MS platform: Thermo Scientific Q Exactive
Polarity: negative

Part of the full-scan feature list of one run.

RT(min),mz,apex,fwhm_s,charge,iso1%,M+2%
9.98,159.886,5.7e4,11,-,-,-
9.98,227.059,5.4e4,21,-,-,-
9.98,183.060,4.6e4,34,-,-,-
9.98,145.040,4.4e4,24,-,-,-
10.00,235.072,1.7e5,21,-,-,-
10.00,167.071,5.4e4,18,-,-,-
10.03,227.074,1.3e5,8,-,-,-
10.03,328.069,1.3e5,24,-,-,-
10.03,135.045,1.2e5,31,-,-,-
10.03,77.015,1.0e5,15,-,-,-
10.03,215.014,9.9e4,29,-,-,-
10.03,113.035,9.3e4,32,-,-,-
10.03,92.034,9.1e4,23,-,-,-
10.03,194.955,8.4e4,27,-,-,-
10.03,235.181,8.4e4,18,-,-,-
10.03,105.979,6.8e4,28,-,-,-
10.03,254.142,6.6e4,10,-,-,-
10.03,190.050,5.9e4,18,-,-,-
10.03,352.212,5.5e4,20,-,-,-
10.03,248.973,5.3e4,24,-,-,-
10.03,92.025,4.4e4,24,-,-,-
10.05,117.019,4.3e5,94,-,-,-
10.05,116.035,4.3e5,8,-,-,-
10.05,168.066,3.5e5,27,1,8,-
10.05,102.056,2.5e5,157,-,-,-
10.05,215.064,1.3e5,18,-,-,-
10.05,74.024,1.3e5,38,-,-,-
10.05,423.286,1.2e5,12,-,-,-
10.05,217.105,1.1e5,17,-,-,-
10.05,130.058,1.0e5,12,-,-,-
10.05,314.155,8.9e4,17,-,-,-
10.05,446.065,8.6e4,14,-,-,-
10.05,345.169,7.6e4,14,-,-,-
10.05,501.161,7.4e4,8,-,-,-
10.05,159.066,6.9e4,21,-,-,-
10.05,112.999,6.8e4,72,-,-,-
10.05,158.082,6.4e4,14,-,-,-
10.05,180.037,5.9e4,24,-,-,-
10.05,171.957,5.3e4,12,-,-,-
10.05,94.972,5.2e4,24,-,-,-
10.05,309.170,5.0e4,10,-,-,-
10.05,130.022,4.9e4,14,-,-,-
10.05,149.968,4.8e4,27,-,-,-
10.05,171.830,4.5e4,14,-,-,-
10.05,118.004,4.5e4,58,-,-,-
10.05,171.020,4.5e4,20,-,-,-
10.05,269.212,4.2e4,18,-,-,-
10.05,124.051,4.1e4,25,-,-,-
10.07,285.156,3.6e5,17,-,-,-
10.07,289.079,2.7e5,21,-,-,-
10.07,286.088,2.3e5,17,-,-,-
10.07,148.906,2.1e5,24,-,-,-
10.07,269.121,2.1e5,14,1,15,-
10.07,226.801,1.5e5,22,-,-,-
10.07,306.049,1.3e5,17,-,-,-
10.07,274.096,1.1e5,19,-,-,-
10.07,512.225,1.0e5,11,-,-,-
10.07,588.211,1.0e5,14,-,-,-
10.07,252.082,8.4e4,7,-,-,-
10.07,250.981,6.7e4,25,-,-,-
10.07,126.056,6.6e4,18,-,-,-
10.07,572.234,6.2e4,11,-,-,-
10.07,251.161,5.4e4,15,-,-,-
10.07,119.058,4.5e4,56,-,-,-
10.10,430.223,4.6e5,11,1,26,-
10.10,336.148,2.8e5,15,-,-,-
10.10,338.164,2.2e5,14,-,-,-
10.10,441.152,1.4e5,14,-,-,-
10.10,171.832,1.3e5,11,-,-,-
10.10,382.116,1.1e5,10,-,-,-
10.10,517.138,9.9e4,15,-,-,-
10.10,299.137,8.8e4,14,-,-,-
10.10,273.099,8.8e4,21,-,-,-
10.10,335.105,8.6e4,11,-,-,-
10.10,233.154,8.2e4,155,-,-,-
10.10,304.052,8.1e4,17,-,-,-
10.10,425.175,7.5e4,10,-,-,-
10.10,288.085,7.4e4,15,-,-,-
10.10,248.054,6.3e4,17,-,-,-
10.12,167.836,3.9e5,14,-,-,-
10.12,155.874,2.6e5,62,-,-,-
10.12,414.245,2.4e5,10,-,-,-
10.12,169.833,2.3e5,14,-,-,-
10.12,188.045,2.1e5,18,-,-,-
10.12,227.074,1.9e5,12,-,-,-
10.12,227.985,1.3e5,15,-,-,-
10.12,264.032,1.3e5,18,-,-,-
10.12,137.035,1.0e5,67,-,-,-
10.12,138.860,1.0e5,21,-,-,-
10.12,115.003,9.6e4,30,-,-,-
10.12,355.093,9.1e4,14,-,-,-
10.12,240.995,7.7e4,22,-,-,-
10.12,122.024,7.7e4,32,-,-,-
10.12,229.983,7.2e4,15,-,-,-
10.12,173.957,6.8e4,22,-,-,-
10.12,470.215,6.6e4,11,-,-,-
10.12,311.043,5.6e4,12,-,-,-
10.14,233.056,2.1e5,18,-,-,-
10.14,170.079,2.0e5,18,-,-,-
10.14,222.021,1.7e5,18,-,-,-
